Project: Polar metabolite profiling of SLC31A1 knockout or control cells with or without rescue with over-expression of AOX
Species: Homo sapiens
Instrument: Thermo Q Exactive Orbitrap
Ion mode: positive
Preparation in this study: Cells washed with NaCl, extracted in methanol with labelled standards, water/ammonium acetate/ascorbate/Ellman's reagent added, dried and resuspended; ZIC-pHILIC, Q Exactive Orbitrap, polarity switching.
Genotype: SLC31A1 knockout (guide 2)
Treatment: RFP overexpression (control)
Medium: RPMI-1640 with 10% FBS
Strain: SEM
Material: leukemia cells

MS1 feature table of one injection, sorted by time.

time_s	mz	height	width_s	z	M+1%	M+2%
321	285.108	9.3e4	22	-	-	-
321	681.476	4.5e4	47	-	-	-
321	160.097	3.8e4	15	-	-	-
321	94.065	3.5e4	38	-	-	-
321	317.097	3.4e4	25	-	-	-
321	190.082	3.4e4	16	-	-	-
322	203.055	1.3e5	55	-	-	-
322	200.055	6.5e4	25	-	-	-
322	192.066	4.9e4	24	-	-	-
322	227.212	4.6e4	41	-	-	-
322	261.060	4.5e4	41	-	-	-
322	251.102	4.0e4	28	-	-	-
322	159.113	3.8e4	12	-	-	-
322	127.050	3.3e4	41	-	-	-
322	871.935	3.3e4	15	-	-	-
324	182.067	8.1e4	21	-	-	-
324	329.086	4.0e4	56	-	-	-
324	317.086	3.5e4	9	-	-	-
324	351.081	3.2e4	9	-	-	-
325	361.123	1.5e5	40	-	-	-
325	158.045	1.5e5	24	-	-	-
325	132.061	3.1e4	22	-	-	-
325	664.454	2.8e4	6	-	-	-
325	169.086	2.8e4	22	-	-	-
327	127.061	3.8e5	22	-	-	-
327	315.118	1.8e5	71	-	-	-
327	256.093	9.3e4	44	-	-	-
327	679.004	5.8e4	43	-	-	-
327	90.547	4.1e4	50	-	-	-
327	266.088	3.8e4	27	-	-	-
327	200.165	3.8e4	84	-	-	-
327	140.034	3.7e4	38	-	-	-
328	246.069	9.9e4	28	-	-	-
328	233.085	5.3e4	47	-	-	-
328	257.072	5.1e4	10	-	-	-
328	209.044	3.8e4	32	-	-	-
328	265.081	3.6e4	22	-	-	-
328	227.066	3.1e4	9	-	-	-
328	203.175	3.0e4	56	-	-	-
330	350.001	3.5e4	22	-	-	-
331	118.082	8.2e4	7	-	-	-
331	289.072	7.9e4	27	-	-	-
331	277.091	5.9e4	31	-	-	-
331	234.133	3.8e4	37	-	-	-
331	159.121	3.8e4	24	-	-	-
331	139.114	3.7e4	15	-	-	-
331	153.091	3.2e4	21	-	-	-
331	362.126	3.2e4	19	-	-	-
332	300.064	7.4e4	63	-	-	-
332	112.051	5.3e4	22	-	-	-
332	385.069	3.9e4	53	-	-	-
332	237.196	2.9e4	22	-	-	-
334	185.089	7.5e4	10	-	-	-
334	292.113	6.7e4	27	-	-	-
334	157.050	6.5e4	43	-	-	-
334	371.314	4.9e4	109	-	-	-
334	164.067	4.6e4	41	-	-	-
334	250.988	4.6e4	75	-	-	-
334	393.290	4.5e4	93	-	-	-
334	128.034	3.7e4	27	-	-	-
334	326.253	2.9e4	18	-	-	-
335	217.118	1.1e5	30	-	-	-
335	130.086	9.7e4	30	-	-	-
335	305.102	5.3e4	22	-	-	-
335	205.118	4.7e4	62	-	-	-
335	182.190	4.0e4	62	-	-	-
335	310.111	4.0e4	31	-	-	-
335	203.099	3.9e4	10	-	-	-
335	567.061	3.6e4	32	-	-	-
335	439.062	3.3e4	21	-	-	-
337	173.056	1.5e5	37	-	-	-
337	206.066	8.7e4	55	-	-	-
337	560.043	8.4e4	38	-	-	-
337	154.097	5.4e4	35	-	-	-
338	162.076	2.1e5	44	-	-	-
338	106.086	1.1e5	22	-	-	-
338	130.061	1.0e5	65	-	-	-
338	194.085	6.9e4	69	-	-	-
338	127.073	6.7e4	21	-	-	-
338	118.051	5.6e4	18	-	-	-
338	254.012	4.3e4	31	-	-	-
338	110.060	4.2e4	50	-	-	-
338	157.097	3.9e4	38	-	-	-
340	119.083	7.7e4	24	-	-	-
340	188.129	4.3e4	35	-	-	-
340	451.935	3.7e4	24	-	-	-
340	134.081	3.6e4	9	-	-	-
340	285.034	3.0e4	12	-	-	-
340	277.200	3.0e4	9	-	-	-
340	387.102	3.0e4	21	-	-	-
341	251.047	4.5e4	18	-	-	-
341	317.085	4.4e4	9	-	-	-
341	91.107	4.2e4	43	-	-	-
341	140.071	4.0e4	89	-	-	-
343	176.139	2.5e5	22	-	-	-
343	306.098	2.4e5	15	-	-	-
343	131.082	2.4e5	49	-	-	-
343	221.092	8.7e4	41	-	-	-
343	133.099	6.5e4	46	-	-	-
343	288.088	5.6e4	19	-	-	-
